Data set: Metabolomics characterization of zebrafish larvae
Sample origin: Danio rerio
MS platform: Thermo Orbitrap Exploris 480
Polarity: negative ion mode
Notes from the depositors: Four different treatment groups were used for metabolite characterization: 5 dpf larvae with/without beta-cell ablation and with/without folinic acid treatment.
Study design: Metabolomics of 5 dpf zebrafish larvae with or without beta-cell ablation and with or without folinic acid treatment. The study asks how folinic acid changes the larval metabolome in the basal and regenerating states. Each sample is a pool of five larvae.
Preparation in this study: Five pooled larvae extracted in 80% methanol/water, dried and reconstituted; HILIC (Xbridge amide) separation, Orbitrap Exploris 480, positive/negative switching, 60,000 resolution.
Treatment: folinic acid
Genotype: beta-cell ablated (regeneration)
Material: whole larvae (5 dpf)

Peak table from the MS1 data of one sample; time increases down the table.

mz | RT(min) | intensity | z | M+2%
283.155 | 2.52 | 6.6e4 | - | -
867.500 | 2.52 | 6.4e4 | - | -
211.098 | 2.53 | 4.4e5 | - | -
271.192 | 2.53 | 2.7e5 | - | -
340.104 | 2.53 | 1.5e5 | - | -
117.051 | 2.53 | 1.4e5 | - | -
329.176 | 2.53 | 1.1e5 | - | -
791.505 | 2.53 | 7.4e4 | - | -
309.101 | 2.53 | 6.0e4 | - | -
185.155 | 2.53 | 5.6e4 | - | -
461.275 | 2.53 | 5.4e4 | - | -
808.509 | 2.55 | 4.6e5 | - | -
356.074 | 2.55 | 4.3e5 | 1 | -
292.122 | 2.55 | 3.8e5 | - | -
772.633 | 2.55 | 3.1e5 | - | -
435.305 | 2.55 | 3.1e5 | 1 | -
408.178 | 2.55 | 2.2e5 | - | -
771.631 | 2.55 | 1.7e5 | - | -
97.948 | 2.55 | 1.6e5 | - | -
821.516 | 2.55 | 1.6e5 | - | -
322.978 | 2.55 | 1.1e5 | - | -
288.128 | 2.55 | 1.0e5 | - | -
269.140 | 2.55 | 9.9e4 | - | -
306.102 | 2.55 | 9.9e4 | - | -
259.155 | 2.55 | 8.8e4 | - | -
398.149 | 2.55 | 8.7e4 | - | -
368.175 | 2.55 | 8.5e4 | - | -
313.148 | 2.55 | 6.9e4 | - | -
98.059 | 2.55 | 6.7e4 | - | -
149.994 | 2.55 | 5.9e4 | - | -
422.193 | 2.55 | 5.8e4 | - | -
267.081 | 2.56 | 2.0e5 | - | -
221.039 | 2.56 | 1.5e5 | - | -
405.178 | 2.56 | 1.4e5 | - | -
510.068 | 2.56 | 1.2e5 | - | -
163.076 | 2.56 | 1.0e5 | - | -
253.026 | 2.56 | 9.6e4 | - | -
136.991 | 2.56 | 7.5e4 | - | -
400.921 | 2.56 | 7.1e4 | - | -
410.219 | 2.56 | 6.7e4 | - | -
243.079 | 2.56 | 5.8e4 | - | -
241.964 | 2.56 | 5.5e4 | - | -
269.082 | 2.57 | 2.8e5 | 1 | -
120.057 | 2.57 | 2.3e5 | - | -
239.966 | 2.57 | 1.2e5 | - | -
297.280 | 2.57 | 1.1e5 | - | -
436.216 | 2.57 | 6.0e4 | - | -
262.076 | 2.58 | 5.6e5 | 1 | -
236.105 | 2.58 | 1.1e5 | - | -
258.992 | 2.58 | 9.3e4 | - | -
144.923 | 2.58 | 7.3e4 | - | -
315.075 | 2.58 | 6.5e4 | - | -
273.065 | 2.58 | 6.4e4 | - | -
287.223 | 2.58 | 6.3e4 | - | -
832.607 | 2.58 | 6.1e4 | - | -
293.126 | 2.58 | 5.8e4 | - | -
309.171 | 2.59 | 6.3e5 | 1 | -
869.517 | 2.59 | 4.2e5 | 1 | -
238.076 | 2.59 | 3.1e5 | - | -
820.513 | 2.59 | 2.7e5 | - | -
397.187 | 2.59 | 2.7e5 | 1 | -
185.118 | 2.59 | 2.1e5 | - | -
209.045 | 2.59 | 1.9e5 | - | -
809.514 | 2.59 | 1.8e5 | - | -
273.008 | 2.59 | 1.6e5 | - | -
240.059 | 2.59 | 1.5e5 | - | -
372.275 | 2.59 | 1.3e5 | - | -
169.087 | 2.59 | 1.1e5 | - | -
337.035 | 2.59 | 1.0e5 | - | -
446.201 | 2.59 | 8.8e4 | - | -
134.865 | 2.59 | 8.4e4 | - | -
398.291 | 2.59 | 7.4e4 | - | -
224.028 | 2.59 | 6.5e4 | - | -
297.047 | 2.59 | 6.5e4 | - | -
269.103 | 2.59 | 6.2e4 | - | -
822.525 | 2.59 | 6.1e4 | - | -
867.540 | 2.59 | 6.0e4 | - | -
452.087 | 2.59 | 6.0e4 | - | -
831.502 | 2.59 | 5.4e4 | - | -
324.003 | 2.59 | 5.4e4 | - | -
202.546 | 2.60 | 5.7e5 | 2 | -
201.150 | 2.60 | 1.6e5 | - | -
895.533 | 2.60 | 1.4e5 | - | -
304.117 | 2.60 | 1.3e5 | - | -
161.489 | 2.60 | 1.1e5 | - | -
221.800 | 2.60 | 1.0e5 | - | -
359.171 | 2.60 | 9.7e4 | - | -
396.060 | 2.60 | 9.1e4 | - | -
225.796 | 2.60 | 8.8e4 | - | -
237.090 | 2.60 | 7.4e4 | - | -
175.025 | 2.60 | 7.3e4 | - | -
203.544 | 2.60 | 5.5e4 | - | -
117.019 | 2.61 | 4.8e5 | - | -
446.096 | 2.61 | 4.3e5 | 1 | -
123.902 | 2.61 | 4.3e5 | - | -
375.039 | 2.61 | 4.2e5 | 1 | -
313.079 | 2.61 | 4.2e5 | 1 | -
223.798 | 2.61 | 1.8e5 | - | -
454.102 | 2.61 | 1.6e5 | - | -
115.077 | 2.61 | 1.4e5 | - | -
241.057 | 2.61 | 1.3e5 | - | -
98.172 | 2.61 | 1.2e5 | - | -
222.023 | 2.61 | 9.8e4 | - | -
406.100 | 2.61 | 9.3e4 | - | -
312.987 | 2.61 | 7.9e4 | - | -
107.050 | 2.61 | 7.4e4 | - | -
581.140 | 2.61 | 6.3e4 | - | -
379.015 | 2.62 | 6.2e5 | 1 | -
159.030 | 2.62 | 1.7e5 | - | -
125.900 | 2.62 | 1.6e5 | - | -
164.047 | 2.62 | 1.4e5 | - | -
545.279 | 2.62 | 1.2e5 | - | -
212.835 | 2.62 | 1.1e5 | - | -
214.833 | 2.62 | 1.1e5 | - | -
218.013 | 2.62 | 1.1e5 | - | -
181.062 | 2.62 | 9.2e4 | - | -
98.283 | 2.62 | 7.1e4 | - | -
89.024 | 2.64 | 4.8e5 | - | -
257.176 | 2.64 | 4.3e5 | 1 | -
104.025 | 2.64 | 3.6e5 | - | -
227.129 | 2.64 | 3.3e5 | 1 | -
213.113 | 2.64 | 2.3e5 | 1 | -
102.010 | 2.64 | 2.2e5 | - | -
71.014 | 2.64 | 1.5e5 | - | -
122.976 | 2.64 | 1.3e5 | - | -
188.065 | 2.64 | 8.0e4 | - | -
303.018 | 2.64 | 7.9e4 | - | -
178.815 | 2.65 | 2.7e5 | - | -
176.817 | 2.65 | 2.2e5 | - | -
180.813 | 2.65 | 1.5e5 | - | -
158.939 | 2.65 | 8.4e4 | - | -
92.726 | 2.65 | 7.0e4 | - | -
194.906 | 2.65 | 6.0e4 | - | -
362.164 | 2.65 | 5.8e4 | - | -
385.065 | 2.66 | 3.1e5 | - | -
206.034 | 2.66 | 1.4e5 | - | -
350.164 | 2.66 | 1.4e5 | - | -
214.060 | 2.66 | 6.7e4 | - | -
289.002 | 2.66 | 6.0e4 | - | -
170.057 | 2.67 | 4.4e5 | - | -
126.031 | 2.67 | 3.1e5 | - | -
161.009 | 2.67 | 3.1e5 | - | -
375.112 | 2.67 | 2.7e5 | - | -
287.198 | 2.67 | 2.4e5 | - | -
231.992 | 2.67 | 1.9e5 | - | -
200.002 | 2.67 | 1.9e5 | - | -
252.091 | 2.67 | 1.5e5 | - | -
535.198 | 2.67 | 1.2e5 | - | -
338.164 | 2.67 | 1.2e5 | - | -
290.198 | 2.67 | 1.2e5 | - | -
225.113 | 2.67 | 1.0e5 | - | -
232.958 | 2.67 | 9.5e4 | - | -
315.694 | 2.67 | 9.5e4 | - | -
896.537 | 2.67 | 8.6e4 | - | -
217.058 | 2.67 | 8.4e4 | - | -
245.139 | 2.67 | 8.0e4 | - | -
358.133 | 2.67 | 6.9e4 | - | -
304.213 | 2.67 | 6.6e4 | - | -
345.156 | 2.67 | 6.6e4 | - | -
187.061 | 2.67 | 6.4e4 | - | -
364.144 | 2.67 | 6.2e4 | - | -
758.498 | 2.67 | 5.8e4 | - | -
140.047 | 2.67 | 5.5e4 | - | -
274.104 | 2.67 | 5.4e4 | - | -
292.086 | 2.67 | 5.3e4 | - | -
79.030 | 2.68 | 4.8e5 | - | -
225.008 | 2.68 | 4.5e5 | - | -
859.533 | 2.68 | 4.3e5 | 1 | -
787.652 | 2.68 | 4.0e5 | - | -
747.519 | 2.68 | 3.5e5 | 1 | -
786.649 | 2.68 | 3.1e5 | - | -
251.981 | 2.68 | 3.0e5 | - | -
249.983 | 2.68 | 3.0e5 | - | -
315.181 | 2.68 | 2.7e5 | 1 | -
225.017 | 2.68 | 2.6e5 | - | -
98.172 | 2.68 | 2.5e5 | - | -
454.329 | 2.68 | 2.3e5 | 1 | -
311.698 | 2.68 | 2.2e5 | - | -
391.285 | 2.68 | 2.2e5 | - | -
196.998 | 2.68 | 1.9e5 | - | -
181.842 | 2.68 | 1.8e5 | - | -
290.143 | 2.68 | 1.8e5 | - | -
258.938 | 2.68 | 1.8e5 | - | -
348.148 | 2.68 | 1.7e5 | - | -
179.844 | 2.68 | 1.6e5 | - | -
871.531 | 2.68 | 1.3e5 | 1 | -
229.108 | 2.68 | 1.3e5 | - | -
92.726 | 2.68 | 1.3e5 | - | -
239.033 | 2.68 | 1.2e5 | - | -
256.784 | 2.68 | 1.2e5 | - | -
98.283 | 2.68 | 1.1e5 | - | -
176.850 | 2.68 | 1.0e5 | - | -
427.097 | 2.68 | 9.8e4 | - | -
429.095 | 2.68 | 9.3e4 | - | -
384.185 | 2.68 | 9.3e4 | - | -
230.960 | 2.68 | 8.7e4 | - | -
226.007 | 2.68 | 7.7e4 | - | -
367.178 | 2.68 | 7.5e4 | - | -
427.176 | 2.68 | 6.8e4 | - | -
146.035 | 2.68 | 5.7e4 | - | -
222.017 | 2.69 | 6.1e5 | 1 | -
220.767 | 2.69 | 3.7e5 | - | -
159.103 | 2.69 | 3.0e5 | - | -
303.681 | 2.69 | 2.6e5 | - | -
301.683 | 2.69 | 2.6e5 | - | -
260.936 | 2.69 | 2.0e5 | - | -
333.192 | 2.69 | 1.9e5 | - | -
393.007 | 2.69 | 1.8e5 | - | -
325.083 | 2.69 | 1.5e5 | - | -
305.679 | 2.69 | 1.5e5 | - | -
296.962 | 2.69 | 1.4e5 | - | -
336.128 | 2.69 | 9.8e4 | - | -
171.848 | 2.70 | 4.4e5 | - | -
278.107 | 2.70 | 2.0e5 | - | -
298.959 | 2.70 | 1.3e5 | - | -
260.780 | 2.70 | 1.3e5 | - | -
240.554 | 2.70 | 7.0e4 | - | -
202.066 | 2.70 | 5.4e4 | - | -
401.161 | 2.71 | 3.8e5 | 1 | -
157.087 | 2.71 | 3.8e5 | - | -
336.149 | 2.71 | 3.7e5 | 1 | -
167.028 | 2.71 | 3.7e5 | - | -
313.696 | 2.71 | 2.4e5 | - | -
226.021 | 2.71 | 1.8e5 | - | -
226.761 | 2.71 | 1.7e5 | - | -
384.102 | 2.71 | 1.6e5 | - | -
298.941 | 2.71 | 1.4e5 | - | -
201.040 | 2.71 | 1.4e5 | - | -
379.252 | 2.71 | 9.7e4 | - | -
411.114 | 2.71 | 9.6e4 | - | -
167.020 | 2.71 | 8.3e4 | - | -
309.700 | 2.71 | 7.6e4 | - | -
297.585 | 2.71 | 7.1e4 | - | -
342.059 | 2.71 | 6.5e4 | - | -
243.585 | 2.71 | 6.1e4 | - | -
343.122 | 2.71 | 5.7e4 | - | -
521.275 | 2.71 | 5.5e4 | - | -
173.118 | 2.73 | 5.0e5 | - | -
264.935 | 2.73 | 4.0e5 | - | -
167.035 | 2.73 | 3.8e5 | - | -
266.933 | 2.73 | 3.6e5 | 1 | -
216.981 | 2.73 | 3.4e5 | - | -
507.202 | 2.73 | 2.4e5 | 1 | -
187.134 | 2.73 | 1.9e5 | - | -
387.145 | 2.73 | 1.8e5 | - | -
519.260 | 2.73 | 1.7e5 | 1 | -
292.094 | 2.73 | 1.5e5 | - | -
301.166 | 2.73 | 1.2e5 | - | -
773.534 | 2.73 | 1.0e5 | - | -
409.116 | 2.73 | 1.0e5 | - | -
123.045 | 2.73 | 6.0e4 | - | -
326.270 | 2.74 | 6.3e5 | 1 | -
184.001 | 2.74 | 4.4e5 | - | -
183.502 | 2.74 | 3.8e5 | - | -
397.114 | 2.74 | 3.8e5 | 1 | -
519.202 | 2.74 | 3.3e5 | 1 | -
392.084 | 2.74 | 2.3e5 | - | -
300.939 | 2.74 | 1.6e5 | - | -
165.056 | 2.74 | 1.6e5 | - | -
196.536 | 2.74 | 1.5e5 | - | -
368.011 | 2.74 | 1.4e5 | - | -
322.133 | 2.74 | 1.1e5 | - | -
270.117 | 2.74 | 8.9e4 | - | -
810.525 | 2.74 | 8.1e4 | - | -
214.029 | 2.74 | 7.8e4 | - | -
328.213 | 2.74 | 7.8e4 | - | -
382.169 | 2.74 | 6.6e4 | - | -
217.029 | 2.74 | 5.6e4 | - | -
313.050 | 2.75 | 2.7e5 | - | -
310.097 | 2.75 | 2.6e5 | - | -
189.077 | 2.75 | 2.1e5 | - | -
117.092 | 2.75 | 1.9e5 | - | -
334.133 | 2.75 | 1.7e5 | - | -
112.015 | 2.75 | 1.4e5 | - | -
347.207 | 2.75 | 9.3e4 | - | -
92.838 | 2.75 | 8.6e4 | - | -
200.031 | 2.75 | 8.3e4 | - | -
138.050 | 2.75 | 7.5e4 | - | -
384.061 | 2.75 | 6.8e4 | - | -
243.087 | 2.75 | 6.4e4 | - | -
329.233 | 2.75 | 5.8e4 | - | -
199.098 | 2.76 | 5.8e5 | - | -
79.030 | 2.76 | 4.5e5 | - | -
265.110 | 2.76 | 2.9e5 | 2 | -
165.019 | 2.76 | 2.3e5 | - | -
247.003 | 2.76 | 2.1e5 | - | -
258.782 | 2.76 | 2.1e5 | - | -
211.134 | 2.76 | 1.5e5 | - | -
340.143 | 2.76 | 1.3e5 | - | -
255.124 | 2.76 | 1.3e5 | - | -
172.528 | 2.76 | 1.3e5 | - | -
269.049 | 2.76 | 1.1e5 | - | -
287.150 | 2.76 | 9.7e4 | - | -
243.124 | 2.76 | 8.4e4 | - | -
174.086 | 2.76 | 8.3e4 | - | -
155.108 | 2.76 | 7.2e4 | - | -
165.979 | 2.76 | 7.0e4 | - | -
331.140 | 2.76 | 6.9e4 | - | -
148.040 | 2.76 | 5.7e4 | - | -
405.249 | 2.76 | 5.7e4 | - | -
335.223 | 2.76 | 5.6e4 | - | -
311.071 | 2.77 | 2.8e5 | - | -
142.981 | 2.77 | 2.6e5 | - | -
186.067 | 2.77 | 2.5e5 | - | -
188.002 | 2.77 | 1.7e5 | - | -
537.213 | 2.77 | 1.6e5 | 1 | -
275.150 | 2.77 | 1.6e5 | - | -
127.004 | 2.77 | 1.2e5 | - | -
316.991 | 2.77 | 1.1e5 | - | -
329.270 | 2.77 | 1.1e5 | - | -
197.082 | 2.77 | 1.1e5 | - | -
288.128 | 2.77 | 8.5e4 | - | -
286.969 | 2.77 | 8.4e4 | - | -
285.171 | 2.77 | 7.4e4 | - | -
332.118 | 2.77 | 7.2e4 | - | -
473.276 | 2.77 | 6.3e4 | - | -
358.169 | 2.77 | 5.6e4 | - | -
228.161 | 2.78 | 6.2e5 | - | -
183.103 | 2.78 | 3.0e5 | - | -
192.034 | 2.78 | 1.8e5 | - | -
250.076 | 2.78 | 1.6e5 | - | -
241.108 | 2.78 | 1.6e5 | - | -
224.060 | 2.78 | 1.6e5 | - | -
364.122 | 2.78 | 1.5e5 | - | -
153.086 | 2.78 | 1.3e5 | - | -
267.748 | 2.78 | 1.3e5 | - | -
545.279 | 2.78 | 1.1e5 | - | -
303.138 | 2.78 | 8.9e4 | - | -
531.227 | 2.78 | 8.5e4 | - | -
273.134 | 2.78 | 6.5e4 | - | -
127.040 | 2.78 | 6.1e4 | - | -
304.660 | 2.78 | 5.8e4 | - | -
216.124 | 2.78 | 5.7e4 | - | -
389.218 | 2.78 | 5.7e4 | - | -
193.051 | 2.79 | 5.7e5 | - | -
204.067 | 2.79 | 5.3e5 | 1 | -
294.062 | 2.79 | 3.0e5 | - | -
300.157 | 2.79 | 3.0e5 | - | -
309.280 | 2.79 | 2.8e5 | 1 | -
475.066 | 2.79 | 2.3e5 | - | -
170.082 | 2.79 | 1.1e5 | - | -
269.746 | 2.79 | 1.0e5 | - | -
419.229 | 2.79 | 7.3e4 | - | -
227.073 | 2.79 | 6.7e4 | - | -
230.997 | 2.79 | 5.8e4 | - | -
346.162 | 2.79 | 5.4e4 | - | -
267.976 | 2.81 | 4.1e5 | - | -
265.978 | 2.81 | 3.3e5 | - | -
571.117 | 2.81 | 1.1e5 | - | -
182.004 | 2.81 | 9.6e4 | - | -
550.278 | 2.81 | 9.0e4 | - | -
245.096 | 2.81 | 8.5e4 | - | -
477.250 | 2.81 | 8.1e4 | - | -
156.041 | 2.81 | 7.5e4 | - | -
245.176 | 2.81 | 6.7e4 | - | -
477.590 | 2.81 | 6.7e4 | - | -
102.028 | 2.81 | 6.5e4 | - | -
403.234 | 2.81 | 6.2e4 | - | -
264.091 | 2.82 | 4.8e5 | - | -
399.145 | 2.82 | 4.0e5 | 1 | -
222.029 | 2.82 | 3.6e5 | - | -
246.073 | 2.82 | 3.1e5 | - | -
378.069 | 2.82 | 2.4e5 | - | -
241.073 | 2.82 | 2.2e5 | - | -
236.093 | 2.82 | 1.7e5 | - | -
168.042 | 2.82 | 1.7e5 | - | -
297.057 | 2.82 | 1.6e5 | - | -
593.370 | 2.82 | 1.5e5 | 1 | -
106.041 | 2.82 | 1.4e5 | - | -
220.055 | 2.82 | 1.4e5 | - | -
224.026 | 2.82 | 1.4e5 | - | -
257.139 | 2.82 | 1.4e5 | - | -
145.087 | 2.82 | 1.3e5 | - | -
116.934 | 2.82 | 1.1e5 | - | -
257.102 | 2.82 | 1.0e5 | - | -
276.128 | 2.82 | 9.1e4 | - | -
143.071 | 2.82 | 8.6e4 | - | -
391.198 | 2.82 | 8.0e4 | - | -
200.056 | 2.82 | 7.6e4 | - | -
215.129 | 2.82 | 7.3e4 | - | -
207.103 | 2.82 | 7.1e4 | - | -
138.031 | 2.82 | 6.6e4 | - | -
545.179 | 2.82 | 6.2e4 | - | -
477.113 | 2.82 | 6.2e4 | - | -
139.004 | 2.82 | 6.0e4 | - | -
226.145 | 2.82 | 5.8e4 | - | -
231.160 | 2.82 | 5.6e4 | - | -
461.276 | 2.82 | 5.4e4 | - | -
238.076 | 2.83 | 6.2e5 | - | -
185.082 | 2.83 | 5.9e5 | 1 | -
255.078 | 2.83 | 5.3e5 | 1 | -
251.059 | 2.83 | 3.8e5 | - | -
265.075 | 2.83 | 3.3e5 | - | -
280.119 | 2.83 | 2.6e5 | - | -
837.545 | 2.83 | 2.5e5 | - | -
319.140 | 2.83 | 2.5e5 | - | -
217.108 | 2.83 | 2.4e5 | - | -
114.936 | 2.83 | 2.4e5 | - | -
444.123 | 2.83 | 2.3e5 | - | -
125.900 | 2.83 | 1.6e5 | - | -
